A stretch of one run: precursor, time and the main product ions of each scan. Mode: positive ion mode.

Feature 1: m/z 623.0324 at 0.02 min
Small [<25%]	204.9728,247.9310,267.9428,269.9384,287.9413,289.9418,290.9264,291.9310,292.9242,311.9447,329.9545,331.9526,333.9475,351.9596,353.9476,373.9634,393.9684,394.9651,395.9676,413.9785,415.9724,455.9901,457.9767,475.9941,476.9925,478.9897,541.0114
Large [>25%]	477.9879,540.0078,558.0181,623.0320

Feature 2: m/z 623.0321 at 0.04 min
Small [<25%]	245.9347,287.9457,289.9406,290.9292,291.9413,309.9514,311.9462,329.9481,331.9508,349.9629,351.9589,352.9445,353.9540,391.9742,393.9719,395.9656,413.9767,415.9702,455.9845,457.9830,475.9945,478.9842,541.0080
Large [>25%]	477.9913,540.0060,558.0178,623.0297

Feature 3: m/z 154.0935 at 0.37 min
Small [<25%]	96.0565,108.0696,111.0326,112.0603,112.0823,113.0817,128.0430,135.0258,136.0105,152.0448,152.0804
Large [>25%]	95.0534,110.0303

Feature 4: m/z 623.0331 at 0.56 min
Small [<25%]	168.0020,204.9686,206.9692,245.9337,267.9342,269.9405,274.9283,287.9455,289.9382,290.9268,292.9242,311.9490,329.9495,331.9492,333.9488,351.9601,353.9566,354.9353,371.9616,373.9630,395.9635,413.9745,415.9723,457.9727,478.9898,494.0056,541.0070,557.9197,559.0140
Large [>25%]	393.9722,455.9870,475.9939,477.9884,540.0070,558.0197,623.0333

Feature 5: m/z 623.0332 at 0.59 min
Small [<25%]	125.9842,204.9718,269.9360,274.9298,287.9461,288.9298,289.9433,290.9241,291.9352,292.9251,329.9551,331.9531,333.9490,351.9532,352.9514,353.9502,371.9653,373.9619,391.9750,393.9709,395.9691,413.9774,415.9701,416.9600,457.9848,478.9845,494.0026,539.8982,541.0110,559.0090
Large [>25%]	455.9860,475.9907,477.9887,540.0073,558.0189,623.0317

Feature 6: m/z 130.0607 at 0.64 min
Small [<25%]	102.0397,103.0487,104.0527,128.0455
Large [>25%]	130.0601

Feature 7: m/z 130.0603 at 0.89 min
Small [<25%]	103.0508,128.0460
Large [>25%]	130.0608

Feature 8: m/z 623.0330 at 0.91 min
Small [<25%]	125.9866,204.9704,245.9334,247.9292,269.9369,287.9461,289.9380,290.9227,291.9372,309.9464,311.9489,329.9521,331.9496,332.9398,333.9477,349.9650,351.9567,352.9464,353.9532,373.9670,394.9673,395.9653,413.9772,415.9749,455.9872,457.9857,475.9937,478.9958,541.0084,559.0224
Large [>25%]	393.9709,477.9890,540.0050,558.0182,623.0314

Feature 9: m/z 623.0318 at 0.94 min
Small [<25%]	125.9873,248.9740,269.9337,274.9326,287.9456,289.9410,290.9270,291.9417,309.9497,311.9414,329.9583,331.9535,333.9485,349.9632,351.9616,352.9465,353.9544,354.9371,373.9605,395.9655,413.9284,413.9762,414.9650,415.9690,455.9877,457.9811,478.9869,494.0059,541.0104,559.0213
Large [>25%]	393.9683,475.9951,477.9874,540.0062,558.0161,623.0300

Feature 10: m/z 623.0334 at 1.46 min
Small [<25%]	125.9869,204.9731,247.9363,269.9373,287.9433,289.9401,290.9271,291.9388,309.9530,311.9494,329.9573,331.9536,333.9482,349.9640,351.9557,352.9479,353.9566,373.9630,391.9762,393.9702,395.9647,411.9887,413.9736,415.9715,455.9887,457.9817,475.9911,478.9852,541.0015,559.0178
Large [>25%]	477.9925,540.0064,558.0186,623.0333

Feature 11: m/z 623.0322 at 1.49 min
Small [<25%]	125.9891,204.9708,247.9336,269.9340,287.9488,289.9441,290.9273,291.9337,309.9503,311.9449,329.9562,331.9547,333.9462,351.9588,352.9441,353.9471,371.9679,373.9651,391.9740,393.9693,395.9625,413.9769,415.9662,457.9849,476.9957,477.9160,478.9865,494.0071,541.0125,559.0263
Large [>25%]	455.9868,475.9940,477.9898,540.0052,558.0165,623.0323

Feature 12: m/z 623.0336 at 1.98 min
Small [<25%]	125.9866,204.9732,245.9289,269.9378,287.9452,289.9409,290.9248,291.9400,292.9149,309.9518,311.9502,329.9537,331.9527,351.9614,352.9428,353.9529,371.9740,373.9615,395.9676,413.9747,415.9736,455.9872,456.9940,457.9839,475.9940,476.9917,478.9771,541.0074,559.0272
Large [>25%]	393.9714,477.9898,540.0054,558.0144,623.0314

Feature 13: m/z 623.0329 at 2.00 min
Small [<25%]	245.9359,247.9292,267.9407,269.9341,274.9359,287.9402,289.9430,290.9249,291.9386,292.9259,309.9505,311.9501,329.9548,331.9536,333.9463,349.9640,351.9598,353.9571,373.9656,391.9746,395.9638,411.9819,413.9773,414.9728,415.9724,455.9887,457.9830,478.9931,541.0057,559.0159
Large [>25%]	393.9689,475.9940,477.9888,540.0047,558.0172,623.0326

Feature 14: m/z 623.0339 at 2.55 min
Small [<25%]	247.9317,269.9372,287.9470,289.9442,290.9235,291.9306,329.9600,331.9522,333.9459,351.9556,352.9412,353.9538,354.9394,373.9588,393.9672,395.9640,411.9824,413.9740,415.9690,455.9882,457.9791,475.9920,478.9786,541.0074,559.0225
Large [>25%]	477.9886,540.0062,558.0182,623.0330

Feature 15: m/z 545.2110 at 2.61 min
Small [<25%]	110.0674,165.0866,166.0434,167.0352,179.0407,179.0769,180.0831,208.0322,209.0950,225.0790,236.1415,265.1347,267.0506,268.0984,268.1349,293.1083,301.0769,302.0725,305.1327,306.0344,323.0541
Large [>25%]	208.0924,267.1306

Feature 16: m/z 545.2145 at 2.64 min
Small [<25%]	108.0377,114.0627,120.0406,166.0420,179.0772,180.0795,208.0181,209.1007,268.1320,269.1149,301.0741,543.1849
Large [>25%]	208.0925,267.1306

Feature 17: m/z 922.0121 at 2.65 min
Small [<25%]	275.0893,302.0686,303.0685,323.0326,340.0276,342.1803,376.1058,436.1516,454.1248,516.1482,789.9707,922.0222
Large [>25%]	301.0696

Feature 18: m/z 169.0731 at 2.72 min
Small [<25%]	115.0451,124.0369
Large [>25%]	169.0723

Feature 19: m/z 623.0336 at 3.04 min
Small [<25%]	125.9886,204.9690,247.9216,269.9353,274.9301,287.9434,289.9424,290.9249,291.9402,309.9483,311.9464,329.9589,331.9509,333.9476,351.9568,352.9398,353.9550,373.9593,391.9813,395.9697,413.9746,415.9686,416.9684,457.9786,475.9930,478.9917,541.0139,559.0131,602.0227
Large [>25%]	393.9686,455.9856,477.9886,540.0051,558.0201,623.0315

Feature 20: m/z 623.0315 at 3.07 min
Small [<25%]	204.9698,269.9374,287.9404,289.9382,290.9333,292.9322,329.9544,331.9522,333.9578,351.9607,352.9435,353.9584,354.9421,373.9636,391.9725,393.9689,395.9614,413.9744,415.9722,416.9608,455.9874,457.9844,475.9947,478.9828,539.9077,541.0067
Large [>25%]	477.9872,540.0064,558.0182,623.0333

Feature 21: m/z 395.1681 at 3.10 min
Small [<25%]	105.0413,105.9894,106.0216,123.0372,131.0617,147.0741,158.0626,172.0799,173.1029,174.0984,175.0855,186.1149,188.9106,201.0506,204.1165,208.0268,221.0962,227.0285,227.1127,228.1242,239.1291,244.1083,247.1164,254.0801,256.0988,259.0627,272.1069,289.0849,299.0992,352.0188,352.0459
Large [>25%]	130.0609,202.0941,220.1069,238.1159

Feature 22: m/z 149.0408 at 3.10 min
Large [>25%]	114.9996,133.0104,134.0049

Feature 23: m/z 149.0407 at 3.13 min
Small [<25%]	135.0139
Large [>25%]	107.0447,108.9976,133.0108

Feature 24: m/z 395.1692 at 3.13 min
Small [<25%]	106.0242,131.0653,132.0400,141.0694,144.0394,150.0531,158.0530,158.0788,162.0463,174.0775,174.0931,175.0805,195.0324,202.0942,209.0971,221.0943,222.0673,222.0886,227.1040,229.0727,235.0659,252.0070,256.0107,256.0828,268.1197,352.0458,395.1670
Large [>25%]	130.0612,220.1064,238.1158

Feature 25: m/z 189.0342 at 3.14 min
Small [<25%]	100.9890,106.0302,117.9570,133.0073,134.0143,139.9813,147.0301,147.0740,149.0459,151.0228,157.0637,158.0293,167.0240,167.0517,168.0517,168.9871,170.0335
Large [>25%]	169.0305

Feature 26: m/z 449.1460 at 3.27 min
Small [<25%]	148.0016,167.0110,176.0914,185.1312,188.0614,199.1080,205.9441,217.9799,225.0495,239.0930,243.1134,277.0900,294.1441,301.1439,305.1173,309.1226,309.9482,339.0495,340.0246,340.0879,357.9837,358.1037,359.1007,359.1285,365.0249,374.1512,381.1221,389.0945,391.1192
Large [>25%]	175.0828

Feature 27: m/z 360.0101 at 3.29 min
Small [<25%]	131.0836,136.0636,180.0477,181.9610,191.0320,199.9634,199.9858,201.0306,207.1025,207.9780,220.1099,223.0940,230.0655,241.0165,241.0629,242.1507,243.9827,255.0023,255.0210,258.0930,258.9931,264.0451,295.0423,308.9936,309.0228,321.1987,327.0526,329.1261,337.1776,341.0855,342.0877,356.0522
Large [>25%]	340.0859,358.0989

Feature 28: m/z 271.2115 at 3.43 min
Small [<25%]	116.0658,126.0166,142.1020,149.0839,153.0175,156.0819,156.1388,157.0953,158.1255,165.0094,170.0935,182.1281,183.0548,183.1101,184.0987,189.0413,201.0874,201.1132,201.1460,207.0964,209.0470,213.0954,216.0731,227.0350,227.0611,228.0547,229.0167,245.0684,247.9786,255.0939,256.0910,257.0685,263.0595,267.0872
Large [>25%]	141.0966,200.1346

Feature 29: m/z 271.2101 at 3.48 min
Small [<25%]	110.0631,116.0632,123.0844,141.0964,142.1013,156.0759,156.1439,182.1283,182.1671,183.1059,183.1345,199.9862,201.1352,271.2099
Large [>25%]	200.1360

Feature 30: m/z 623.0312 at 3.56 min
Small [<25%]	125.9869,204.9735,245.9335,247.9324,268.9783,269.9379,287.9464,289.9400,290.9311,292.9226,311.9462,329.9593,331.9545,333.9428,349.9652,351.9608,353.9533,373.9632,391.9721,395.9723,411.9813,413.9781,415.9724,416.9688,455.9850,457.9847,478.9825,493.9999,541.0132,559.0222
Large [>25%]	393.9699,475.9922,477.9875,540.0057,558.0118,623.0317

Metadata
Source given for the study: animalia
Acquired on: maXis
Preparation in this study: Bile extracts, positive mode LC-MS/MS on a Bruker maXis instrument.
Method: positive mode LC-MS/MS, maXis
Material: bile
Title: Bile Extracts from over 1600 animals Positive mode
